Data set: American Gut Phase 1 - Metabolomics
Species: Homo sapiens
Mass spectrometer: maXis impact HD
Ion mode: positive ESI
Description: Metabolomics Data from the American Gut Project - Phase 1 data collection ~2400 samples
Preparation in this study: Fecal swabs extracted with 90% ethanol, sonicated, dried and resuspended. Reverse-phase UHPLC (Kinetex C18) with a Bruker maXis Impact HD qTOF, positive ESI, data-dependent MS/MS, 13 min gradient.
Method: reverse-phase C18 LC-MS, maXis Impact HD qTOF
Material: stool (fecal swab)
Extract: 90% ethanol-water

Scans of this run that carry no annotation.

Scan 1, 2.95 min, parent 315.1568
89.059, 2 | 139.052, 1 | 145.017, 3 | 161.065, 2 | 163.027, 2 | 174.073, 1 | 183.078, 2 | 189.044, 5 | 196.086, 4 | 205.090, 1 |
207.054, 4 | 215.059, 1 | 218.101, 2 | 227.106, 1 | 231.054, 1 | 233.070, 7 | 234.073, 1 | 240.113, 2 | 249.118, 1 | 251.081, 3 |
259.089, 1 | 262.124, 2 | 271.132, 4 | 277.097, 6 | 284.140, 1 | 293.142, 9 | 303.115, 1 | 315.157, 100

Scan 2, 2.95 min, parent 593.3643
87.043, 5 | 89.058, 57 | 90.062, 3 | 131.069, 4 | 133.085, 68 | 134.089, 4 | 175.096, 5 | 177.112, 43 | 178.115, 4 | 219.123, 2 |
221.138, 16 | 265.165, 9 | 309.190, 7 | 327.201, 2 | 353.217, 5 | 371.226, 2 | 397.243, 4 | 441.271, 2 | 503.307, 3 | 547.333, 4 |
591.359, 100 | 593.364, 6

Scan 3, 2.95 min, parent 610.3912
87.043, 3 | 89.058, 26 | 133.085, 27 | 134.089, 2 | 177.112, 12 | 221.139, 3 | 265.165, 2 | 309.190, 2 | 315.157, 3 | 591.359, 46 |
592.362, 13 | 593.364, 3 | 608.386, 100 | 610.391, 7

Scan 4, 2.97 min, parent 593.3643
87.043, 7 | 89.058, 56 | 90.061, 2 | 131.070, 5 | 133.085, 74 | 134.088, 5 | 175.095, 4 | 177.112, 43 | 178.115, 4 | 219.123, 2 |
221.139, 14 | 222.142, 2 | 265.164, 10 | 309.192, 7 | 327.201, 2 | 353.216, 6 | 397.243, 4 | 441.271, 3 | 485.299, 2 | 503.310, 4 |
547.334, 5 | 591.359, 100 | 593.367, 6

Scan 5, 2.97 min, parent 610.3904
87.043, 2 | 89.058, 27 | 133.085, 26 | 177.112, 9 | 221.138, 3 | 591.359, 42 | 592.362, 11 | 593.363, 3 | 608.386, 100 | 610.391, 6

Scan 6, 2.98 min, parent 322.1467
89.057, 7 | 138.030, 13 | 146.034, 6 | 147.028, 4 | 151.072, 5 | 155.052, 6 | 159.045, 9 | 160.046, 4 | 160.993, 5 | 163.029, 4 |
163.069, 4 | 178.122, 5 | 189.046, 5 | 191.069, 5 | 203.076, 7 | 205.088, 6 | 212.079, 5 | 226.079, 4 | 233.067, 7 | 240.104, 4 |
247.108, 4 | 249.119, 11 | 251.076, 6 | 278.118, 4 | 284.120, 5 | 299.084, 5 | 301.125, 5 | 322.144, 100

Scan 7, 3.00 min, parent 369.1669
89.042, 3 | 89.058, 6 | 113.959, 2 | 144.077, 3 | 157.069, 2 | 163.029, 4 | 173.061, 2 | 174.064, 2 | 182.931, 3 | 186.018, 4 |
187.026, 2 | 189.044, 3 | 190.046, 2 | 207.111, 3 | 232.118, 3 | 233.071, 8 | 251.076, 2 | 270.328, 2 | 284.149, 2 | 321.131, 3 |
337.171, 12 | 337.664, 4 | 348.160, 37 | 348.663, 14 | 349.138, 3 | 349.174, 3 | 367.210, 4 | 369.169, 100

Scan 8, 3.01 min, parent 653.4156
87.043, 9 | 89.058, 89 | 90.062, 3 | 131.070, 6 | 133.085, 85 | 134.088, 5 | 175.098, 4 | 177.112, 31 | 178.115, 3 | 221.138, 9 |
265.166, 4 | 309.190, 4 | 337.170, 5 | 353.218, 2 | 397.244, 2 | 441.268, 2 | 635.385, 96 | 636.388, 29 | 637.390, 7 | 653.416, 100

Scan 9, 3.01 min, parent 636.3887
87.043, 12 | 89.058, 85 | 90.062, 3 | 117.089, 2 | 131.069, 6 | 133.085, 100 | 134.089, 6 | 175.096, 7 | 177.112, 57 | 178.115, 5 |
219.123, 4 | 221.139, 21 | 222.143, 3 | 265.165, 14 | 309.191, 13 | 327.204, 2 | 353.217, 7 | 397.242, 7 | 415.254, 3 | 441.268, 5 |
485.298, 4 | 503.306, 2 | 547.331, 3 | 591.359, 6 | 636.390, 51

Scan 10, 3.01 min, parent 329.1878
89.059, 100 | 90.062, 6 | 131.069, 4 | 133.086, 38 | 134.089, 4 | 135.095, 2 | 144.077, 55 | 153.081, 2 | 155.100, 3 | 166.090, 52 |
173.077, 2 | 177.111, 21 | 178.116, 3 | 188.104, 18 | 210.118, 8 | 221.137, 10 | 232.127, 4 | 265.162, 4 | 329.188, 8

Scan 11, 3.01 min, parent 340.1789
89.058, 2 | 133.085, 1 | 144.079, 1 | 166.089, 1 | 177.110, 1 | 188.105, 1 | 316.162, 1 | 337.170, 1 | 337.671, 2 | 338.173, 6 |
340.178, 100

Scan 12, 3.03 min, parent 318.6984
80.053, 19 | 87.043, 5 | 89.058, 96 | 90.062, 6 | 102.067, 23 | 111.071, 5 | 124.080, 21 | 131.069, 3 | 133.085, 100 | 134.089, 6 |
146.093, 10 | 151.095, 3 | 155.098, 31 | 168.108, 3 | 175.096, 3 | 177.112, 50 | 199.126, 7 | 221.139, 8 | 265.163, 3

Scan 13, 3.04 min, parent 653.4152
87.043, 12 | 89.058, 69 | 90.062, 4 | 103.038, 3 | 131.069, 4 | 133.085, 78 | 134.087, 9 | 175.097, 5 | 177.112, 32 | 221.140, 7 |
265.167, 6 | 309.196, 2 | 353.214, 4 | 397.242, 3 | 441.273, 2 | 635.384, 98 | 636.391, 26 | 637.391, 8 | 650.369, 3 | 653.415, 100

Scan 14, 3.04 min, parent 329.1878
87.043, 4 | 89.058, 100 | 90.060, 5 | 91.077, 5 | 93.068, 3 | 131.071, 4 | 133.086, 58 | 134.088, 5 | 144.077, 51 | 145.078, 2 |
150.905, 2 | 153.083, 4 | 158.079, 3 | 166.090, 43 | 175.093, 3 | 177.111, 15 | 178.111, 3 | 183.078, 2 | 188.102, 25 | 210.116, 17 |
221.134, 8 | 222.139, 4 | 244.951, 2 | 261.127, 2 | 265.162, 3 | 287.143, 2 | 309.194, 3

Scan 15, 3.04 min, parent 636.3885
87.042, 14 | 89.058, 87 | 90.060, 3 | 117.090, 2 | 131.071, 5 | 133.085, 100 | 134.089, 10 | 175.096, 6 | 177.111, 46 | 178.114, 4 |
219.117, 4 | 221.136, 20 | 222.138, 4 | 223.147, 3 | 265.164, 13 | 266.169, 2 | 309.189, 10 | 327.203, 2 | 353.214, 5 | 371.233, 4 |
397.243, 4 | 441.271, 5 | 485.297, 3 | 547.326, 4 | 591.361, 5 | 592.366, 3 | 636.390, 42

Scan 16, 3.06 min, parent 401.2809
89.061, 2 | 115.967, 2 | 118.071, 3 | 147.115, 2 | 155.097, 2 | 155.975, 4 | 171.060, 2 | 177.080, 2 | 213.970, 3 | 225.992, 2 |
239.079, 2 | 244.116, 2 | 262.147, 2 | 282.071, 2 | 297.180, 2 | 299.065, 2 | 302.126, 2 | 376.203, 2 | 383.267, 4 | 384.249, 5 |
385.112, 3 | 385.262, 6 | 386.121, 2 | 393.198, 3 | 399.207, 12 | 399.253, 2 | 399.708, 4 | 401.279, 100

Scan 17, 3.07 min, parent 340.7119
80.053, 18 | 87.042, 7 | 89.058, 100 | 90.061, 4 | 102.067, 24 | 111.072, 5 | 124.080, 22 | 133.085, 92 | 134.088, 4 | 146.094, 10 |
155.099, 31 | 168.108, 4 | 177.112, 41 | 178.114, 3 | 199.126, 9 | 221.139, 9 | 265.163, 2

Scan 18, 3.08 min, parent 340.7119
80.053, 13 | 87.042, 6 | 89.058, 100 | 90.062, 3 | 102.067, 25 | 111.072, 4 | 124.080, 23 | 131.069, 3 | 133.085, 100 | 134.088, 5 |
146.094, 14 | 155.099, 32 | 168.108, 3 | 177.112, 45 | 178.115, 2 | 199.126, 9 | 221.139, 10 | 265.164, 3

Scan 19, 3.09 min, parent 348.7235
80.053, 9 | 87.042, 6 | 89.058, 100 | 90.062, 4 | 102.066, 15 | 111.073, 3 | 122.062, 2 | 124.080, 7 | 131.071, 4 | 133.086, 83 |
144.077, 21 | 146.093, 6 | 155.098, 19 | 166.089, 28 | 168.107, 4 | 177.112, 54 | 188.104, 9 | 199.125, 14 | 210.117, 7 | 221.138, 11 |
232.126, 3 | 243.150, 4 | 265.163, 4 | 309.190, 3 | 318.199, 2 | 340.205, 4 | 340.716, 5 | 347.176, 4

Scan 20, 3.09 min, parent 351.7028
89.058, 100 | 90.062, 4 | 133.085, 53 | 134.087, 3 | 144.076, 61 | 145.081, 2 | 166.090, 57 | 177.111, 26 | 188.103, 36 | 210.117, 16 |
217.102, 2 | 221.138, 6 | 232.129, 7 | 261.134, 3 | 265.166, 4 | 351.700, 2

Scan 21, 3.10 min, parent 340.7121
80.053, 11 | 87.042, 6 | 89.058, 100 | 90.061, 5 | 102.067, 23 | 111.072, 4 | 124.080, 24 | 133.085, 88 | 134.090, 4 | 146.093, 11 |
155.099, 30 | 168.108, 2 | 177.112, 39 | 178.116, 3 | 199.126, 8 | 221.139, 10 | 265.161, 3

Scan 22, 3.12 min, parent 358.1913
87.039, 15 | 89.058, 100 | 103.040, 29 | 103.071, 9 | 133.086, 84 | 144.073, 58 | 148.056, 12 | 151.068, 18 | 163.100, 10 | 166.089, 56 |
177.110, 59 | 188.102, 49 | 191.085, 8 | 196.081, 8 | 199.127, 14 | 221.145, 15 | 232.172, 9 | 233.071, 18 | 235.122, 13 | 245.069, 11 |
254.149, 14 | 264.107, 9 | 321.127, 14 | 336.739, 9 | 337.172, 9 | 340.209, 14 | 340.715, 12 | 351.203, 32

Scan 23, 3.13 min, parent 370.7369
80.053, 8 | 87.043, 6 | 89.058, 100 | 90.061, 4 | 102.066, 12 | 111.073, 4 | 124.079, 11 | 131.069, 3 | 133.085, 88 | 134.090, 5 |
144.077, 18 | 146.093, 5 | 155.099, 18 | 166.090, 20 | 175.096, 3 | 177.111, 44 | 178.114, 4 | 188.103, 9 | 199.126, 19 | 210.117, 4 |
221.138, 26 | 243.150, 3 | 244.152, 2 | 265.164, 6 | 283.175, 3 | 362.223, 11 | 362.721, 4 | 369.178, 8

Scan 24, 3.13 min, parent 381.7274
80.054, 5 | 89.058, 100 | 90.062, 8 | 133.085, 69 | 144.077, 47 | 145.015, 5 | 163.029, 5 | 166.090, 58 | 177.112, 39 | 183.077, 6 |
188.103, 55 | 189.043, 12 | 199.125, 5 | 207.054, 9 | 210.115, 36 | 221.136, 12 | 232.131, 30 | 233.069, 14 | 251.079, 6 | 254.144, 15 |
262.124, 5 | 277.098, 11 | 351.205, 5 | 359.182, 16 | 362.228, 8 | 362.727, 9 | 373.214, 69 | 373.716, 19

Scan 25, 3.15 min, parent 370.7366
80.053, 5 | 87.041, 4 | 89.058, 100 | 90.062, 5 | 102.067, 8 | 124.080, 9 | 131.069, 3 | 133.085, 69 | 134.088, 5 | 144.077, 13 |
146.093, 5 | 155.098, 16 | 166.090, 15 | 168.110, 3 | 175.095, 3 | 177.111, 47 | 188.104, 12 | 195.125, 2 | 199.125, 19 | 210.113, 3 |
221.139, 18 | 243.151, 6 | 261.131, 3 | 265.163, 5 | 309.191, 3 | 362.224, 14 | 362.728, 6

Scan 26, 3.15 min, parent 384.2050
87.042, 1 | 89.058, 10 | 133.085, 3 | 134.087, 1 | 144.077, 4 | 166.091, 6 | 177.113, 2 | 178.120, 1 | 188.105, 2 | 210.116, 2 |
217.103, 1 | 221.139, 1 | 232.127, 1 | 233.067, 1 | 254.145, 1 | 373.214, 2 | 373.716, 2 | 381.200, 1 | 381.698, 5 | 382.202, 3 |
382.699, 1 | 384.206, 100

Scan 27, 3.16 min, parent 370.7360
80.053, 8 | 87.043, 8 | 89.058, 88 | 90.061, 3 | 91.073, 3 | 102.066, 10 | 103.036, 4 | 122.067, 3 | 124.079, 12 | 133.085, 100 |
134.088, 7 | 144.075, 15 | 146.093, 8 | 155.099, 19 | 166.089, 14 | 168.105, 4 | 177.112, 35 | 188.103, 11 | 190.126, 4 | 199.126, 17 |
210.119, 4 | 221.139, 25 | 239.152, 3 | 243.150, 8 | 265.165, 5 | 287.147, 3 | 309.189, 6 | 362.222, 14

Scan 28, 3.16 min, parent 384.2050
89.058, 7 | 90.060, 1 | 122.058, 1 | 133.084, 4 | 134.087, 1 | 144.078, 5 | 145.017, 1 | 166.088, 2 | 177.112, 4 | 188.103, 2 |
210.117, 1 | 232.131, 2 | 233.070, 1 | 254.144, 1 | 351.141, 1 | 359.690, 1 | 373.215, 2 | 373.715, 2 | 381.193, 1 | 381.698, 5 |
382.196, 3 | 382.701, 1 | 384.205, 100

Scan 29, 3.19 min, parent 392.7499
80.053, 10 | 87.043, 6 | 89.058, 100 | 90.061, 5 | 102.067, 10 | 124.079, 11 | 131.068, 3 | 133.085, 99 | 134.088, 6 | 144.077, 17 |
146.095, 6 | 155.099, 23 | 166.090, 18 | 175.095, 4 | 177.111, 57 | 178.115, 3 | 188.103, 20 | 199.126, 17 | 210.117, 9 | 221.139, 18 |
232.131, 5 | 243.150, 9 | 265.165, 5 | 309.191, 4 | 353.217, 4 | 384.236, 13 | 384.741, 5 | 391.191, 7

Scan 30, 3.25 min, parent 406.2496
80.053, 14 | 87.042, 7 | 89.058, 92 | 90.061, 4 | 102.067, 15 | 107.069, 3 | 111.073, 4 | 124.080, 24 | 131.068, 5 | 133.085, 100 |
134.089, 5 | 146.093, 15 | 155.099, 33 | 164.104, 3 | 168.108, 3 | 175.094, 2 | 177.112, 62 | 178.116, 5 | 199.126, 19 | 221.140, 21 |
222.141, 2 | 243.151, 5 | 265.164, 5 | 283.172, 2 | 309.194, 3

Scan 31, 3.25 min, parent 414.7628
80.051, 11 | 87.043, 7 | 89.058, 100 | 90.064, 4 | 102.067, 8 | 124.080, 5 | 131.070, 4 | 133.085, 80 | 134.088, 5 | 144.076, 17 |
155.098, 19 | 166.090, 29 | 168.107, 4 | 175.095, 7 | 177.112, 54 | 178.115, 3 | 188.104, 20 | 199.124, 17 | 210.117, 16 | 221.138, 31 |
232.130, 7 | 243.151, 10 | 265.165, 10 | 309.190, 4 | 353.218, 4 | 406.246, 17 | 406.748, 5 | 413.207, 11

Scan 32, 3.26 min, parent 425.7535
89.058, 100 | 131.068, 7 | 133.085, 80 | 144.077, 34 | 166.090, 58 | 177.111, 55 | 188.103, 48 | 189.043, 5 | 195.094, 7 | 199.123, 6 |
210.118, 50 | 221.138, 18 | 232.129, 25 | 233.067, 6 | 243.152, 8 | 254.141, 20 | 265.163, 5 | 276.156, 19 | 277.098, 8 | 373.214, 6 |
395.230, 8 | 403.208, 8 | 406.249, 16 | 406.751, 7 | 414.761, 15 | 417.240, 78 | 417.738, 15 | 418.244, 6

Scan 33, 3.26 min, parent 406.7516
80.053, 17 | 87.043, 7 | 89.058, 96 | 90.061, 5 | 102.066, 15 | 111.069, 5 | 117.090, 3 | 124.081, 21 | 131.068, 6 | 133.085, 100 |
134.088, 9 | 146.094, 18 | 155.098, 18 | 168.107, 9 | 177.112, 55 | 178.113, 2 | 199.128, 22 | 221.141, 21 | 243.158, 3 | 265.167, 4 |
283.174, 5 | 405.239, 4

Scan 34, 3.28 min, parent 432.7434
87.042, 29 | 89.057, 100 | 103.036, 40 | 133.084, 53 | 144.077, 20 | 147.047, 13 | 149.113, 11 | 159.047, 13 | 161.096, 10 | 162.083, 10 |
166.090, 28 | 177.111, 46 | 188.102, 26 | 195.090, 19 | 200.066, 9 | 221.140, 20 | 239.126, 18 | 254.147, 20 | 261.132, 26 | 262.126, 10 |
265.163, 20 | 298.161, 12 | 367.188, 14 | 393.205, 9 | 394.217, 9 | 398.866, 10 | 424.239, 27 | 430.198, 10

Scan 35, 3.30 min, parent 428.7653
80.053, 14 | 87.042, 9 | 89.058, 88 | 90.062, 5 | 102.066, 13 | 111.072, 4 | 124.079, 16 | 131.068, 4 | 133.085, 100 | 134.089, 5 |
146.094, 9 | 155.099, 22 | 164.103, 2 | 168.106, 4 | 175.098, 3 | 177.111, 57 | 199.125, 21 | 221.138, 16 | 243.151, 3 | 265.163, 4 |
309.189, 3

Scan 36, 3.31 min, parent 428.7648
80.054, 18 | 87.043, 10 | 89.058, 100 | 90.058, 3 | 102.065, 13 | 111.072, 3 | 117.096, 4 | 124.077, 12 | 131.069, 5 | 133.085, 87 |
134.085, 3 | 146.093, 15 | 155.068, 3 | 155.098, 28 | 164.098, 2 | 168.108, 3 | 175.096, 6 | 177.111, 45 | 178.116, 5 | 199.086, 3 |
199.124, 12 | 220.127, 3 | 221.136, 16 | 243.152, 9 | 265.170, 6 | 309.191, 3 | 345.387, 2 | 353.224, 2

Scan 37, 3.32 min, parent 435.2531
80.053, 31 | 87.043, 33 | 89.058, 75 | 90.060, 7 | 102.067, 19 | 103.038, 53 | 124.078, 13 | 133.085, 85 | 134.085, 9 | 146.094, 11 |
155.099, 46 | 163.093, 7 | 168.109, 14 | 175.096, 9 | 177.112, 100 | 190.126, 8 | 199.126, 52 | 210.114, 14 | 219.121, 8 | 221.138, 38 |
232.128, 8 | 243.154, 18 | 265.159, 8 | 418.194, 10 | 428.262, 11 | 429.276, 8 | 432.734, 7 | 433.081, 8

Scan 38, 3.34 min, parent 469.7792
89.058, 84 | 133.086, 100 | 134.087, 6 | 144.077, 42 | 166.087, 19 | 177.111, 49 | 178.111, 9 | 188.102, 59 | 189.043, 8 | 210.113, 21 |
221.137, 15 | 232.128, 20 | 233.071, 7 | 243.143, 10 | 254.146, 16 | 265.162, 7 | 276.155, 13 | 298.166, 8 | 298.678, 7 | 439.755, 7 |
447.233, 9 | 450.280, 14 | 450.782, 9 | 458.788, 21 | 459.286, 6 | 461.265, 86 | 461.770, 26 | 462.267, 8

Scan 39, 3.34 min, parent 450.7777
80.053, 12 | 87.042, 12 | 89.058, 97 | 90.064, 3 | 91.072, 2 | 102.066, 14 | 111.072, 2 | 117.088, 3 | 124.081, 28 | 131.071, 3 |
133.085, 100 | 134.089, 6 | 144.084, 2 | 146.093, 14 | 155.098, 26 | 168.106, 10 | 175.097, 5 | 177.112, 69 | 178.111, 5 | 193.042, 3 |
199.126, 21 | 221.139, 20 | 222.135, 3 | 243.152, 6 | 265.167, 6 | 283.173, 4 | 439.260, 2 | 449.263, 5

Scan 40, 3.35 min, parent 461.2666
87.041, 6 | 89.058, 100 | 90.062, 6 | 102.064, 6 | 124.080, 3 | 131.070, 7 | 133.085, 88 | 134.091, 3 | 144.077, 35 | 155.098, 18 |
166.090, 39 | 175.096, 5 | 177.113, 54 | 188.103, 35 | 199.126, 13 | 210.116, 19 | 219.126, 6 | 220.124, 2 | 221.139, 21 | 232.131, 15 |
243.152, 13 | 254.141, 16 | 265.164, 9 | 276.155, 4 | 309.186, 3 | 450.275, 11 | 461.268, 8

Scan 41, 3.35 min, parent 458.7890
80.053, 6 | 87.040, 11 | 89.058, 91 | 90.061, 6 | 117.090, 9 | 124.079, 6 | 131.069, 6 | 133.086, 100 | 134.088, 6 | 144.078, 20 |
155.097, 22 | 166.089, 27 | 175.095, 5 | 177.112, 46 | 178.112, 7 | 188.103, 14 | 199.126, 15 | 210.117, 10 | 221.137, 31 | 232.133, 9 |
243.152, 10 | 254.143, 9 | 265.166, 4 | 353.222, 5 | 439.255, 6 | 450.279, 10 | 450.774, 6 | 457.241, 11

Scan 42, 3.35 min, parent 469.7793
89.058, 71 | 131.069, 15 | 133.084, 100 | 134.088, 9 | 144.077, 41 | 166.090, 50 | 177.112, 57 | 188.103, 40 | 195.098, 9 | 199.124, 27 |
210.116, 43 | 221.138, 20 | 232.129, 32 | 233.072, 13 | 243.151, 17 | 254.142, 36 | 265.161, 14 | 276.155, 20 | 303.133, 13 | 320.185, 9 |
417.236, 8 | 439.252, 11 | 458.790, 21 | 459.792, 9 | 461.268, 81 | 461.761, 35 | 462.266, 8 | 467.151, 11

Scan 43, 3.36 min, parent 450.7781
80.053, 15 | 87.042, 12 | 89.057, 70 | 90.063, 5 | 102.067, 13 | 111.071, 4 | 113.059, 5 | 124.078, 10 | 133.085, 100 | 134.085, 8 |
142.096, 3 | 146.095, 8 | 147.067, 3 | 155.099, 40 | 164.106, 4 | 168.106, 10 | 173.083, 3 | 175.097, 12 | 177.081, 3 | 177.112, 65 |
189.061, 3 | 190.115, 3 | 199.127, 27 | 219.129, 6 | 221.138, 16 | 243.153, 7 | 265.166, 7 | 339.096, 3

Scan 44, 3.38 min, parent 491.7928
80.053, 4 | 89.058, 72 | 90.057, 5 | 133.085, 100 | 144.077, 33 | 166.091, 21 | 177.112, 35 | 178.114, 6 | 188.102, 26 | 193.054, 7 |
199.120, 4 | 210.119, 22 | 218.106, 4 | 221.140, 14 | 232.129, 22 | 254.142, 17 | 265.169, 7 | 276.153, 5 | 277.101, 5 | 277.164, 5 |
450.775, 4 | 461.258, 4 | 472.284, 10 | 480.807, 13 | 483.282, 49 | 483.782, 35 | 484.281, 13

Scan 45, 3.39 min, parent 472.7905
80.052, 17 | 87.042, 15 | 89.058, 90 | 90.060, 4 | 102.067, 20 | 111.073, 4 | 124.079, 15 | 131.071, 4 | 133.085, 100 | 134.087, 11 |
146.093, 10 | 155.098, 50 | 164.103, 4 | 166.090, 3 | 168.110, 5 | 175.096, 4 | 177.111, 73 | 193.052, 3 | 199.123, 19 | 221.138, 35 |
229.151, 5 | 243.149, 10 | 265.167, 9 | 309.195, 4 | 310.193, 3 | 327.199, 3 | 459.282, 5 | 471.248, 4

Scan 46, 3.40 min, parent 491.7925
89.058, 66 | 103.036, 12 | 133.086, 100 | 144.075, 24 | 145.018, 10 | 146.088, 7 | 166.089, 24 | 177.113, 39 | 188.104, 25 | 193.048, 20 |
210.117, 38 | 217.104, 10 | 221.141, 20 | 232.129, 35 | 240.115, 11 | 254.139, 21 | 265.161, 15 | 276.158, 10 | 298.180, 10 | 435.219, 7 |
439.243, 8 | 472.280, 10 | 475.217, 13 | 480.803, 25 | 483.285, 49 | 483.780, 25 | 484.279, 15 | 484.796, 8

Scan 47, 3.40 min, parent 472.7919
75.892, 3 | 80.053, 14 | 87.040, 4 | 89.058, 73 | 90.061, 5 | 102.067, 20 | 113.054, 4 | 123.992, 3 | 124.081, 19 | 133.085, 100 |
134.090, 14 | 135.094, 6 | 146.093, 11 | 155.100, 26 | 168.107, 5 | 177.112, 51 | 178.116, 10 | 193.050, 5 | 199.128, 22 | 221.139, 24 |
239.152, 3 | 243.153, 16 | 263.151, 3 | 283.173, 3 | 309.186, 4 | 393.202, 4 | 428.267, 4 | 441.270, 3

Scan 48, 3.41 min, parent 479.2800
87.043, 18 | 89.058, 82 | 102.064, 16 | 103.038, 29 | 107.073, 6 | 119.048, 8 | 124.083, 11 | 131.070, 12 | 133.086, 100 | 155.100, 34 |
155.916, 8 | 168.109, 11 | 175.092, 7 | 177.114, 73 | 183.117, 12 | 191.044, 7 | 199.125, 26 | 205.121, 6 | 207.124, 7 | 208.135, 7 |
210.115, 6 | 219.133, 9 | 221.141, 34 | 232.127, 7 | 243.149, 18 | 265.162, 12 | 387.103, 7 | 459.275, 8

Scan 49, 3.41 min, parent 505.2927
87.043, 8 | 89.058, 95 | 90.060, 7 | 102.067, 5 | 124.080, 6 | 133.085, 100 | 134.088, 12 | 144.075, 20 | 146.102, 6 | 155.098, 8 |
166.090, 42 | 177.112, 40 | 178.116, 8 | 188.103, 27 | 199.093, 4 | 199.130, 12 | 210.118, 21 | 211.118, 5 | 221.139, 35 | 222.145, 4 |
232.128, 25 | 243.150, 8 | 265.166, 14 | 309.191, 4 | 397.241, 7 | 481.265, 4 | 502.267, 15 | 505.293, 11

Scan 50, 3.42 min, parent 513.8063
87.042, 7 | 89.058, 65 | 133.085, 100 | 134.090, 10 | 144.077, 17 | 166.089, 35 | 175.097, 6 | 177.115, 28 | 188.104, 26 | 210.117, 38 |
218.109, 8 | 221.138, 16 | 232.129, 27 | 233.067, 9 | 243.156, 6 | 254.146, 22 | 276.155, 9 | 309.194, 11 | 320.187, 12 | 479.256, 8 |
502.813, 21 | 503.316, 16 | 505.294, 64 | 505.794, 24 | 506.292, 20 | 506.795, 7 | 511.325, 10 | 512.236, 7

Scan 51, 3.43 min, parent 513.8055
87.042, 10 | 89.058, 58 | 117.088, 6 | 124.080, 7 | 131.067, 6 | 133.085, 100 | 144.078, 11 | 166.091, 23 | 175.099, 6 | 177.111, 23 |
188.103, 34 | 210.113, 15 | 221.139, 21 | 232.130, 26 | 233.075, 6 | 254.140, 15 | 265.162, 11 | 283.178, 7 | 298.172, 7 | 309.191, 8 |
483.281, 11 | 494.786, 7 | 502.815, 16 | 503.313, 8 | 505.291, 52 | 505.791, 40 | 506.296, 16 | 513.798, 46
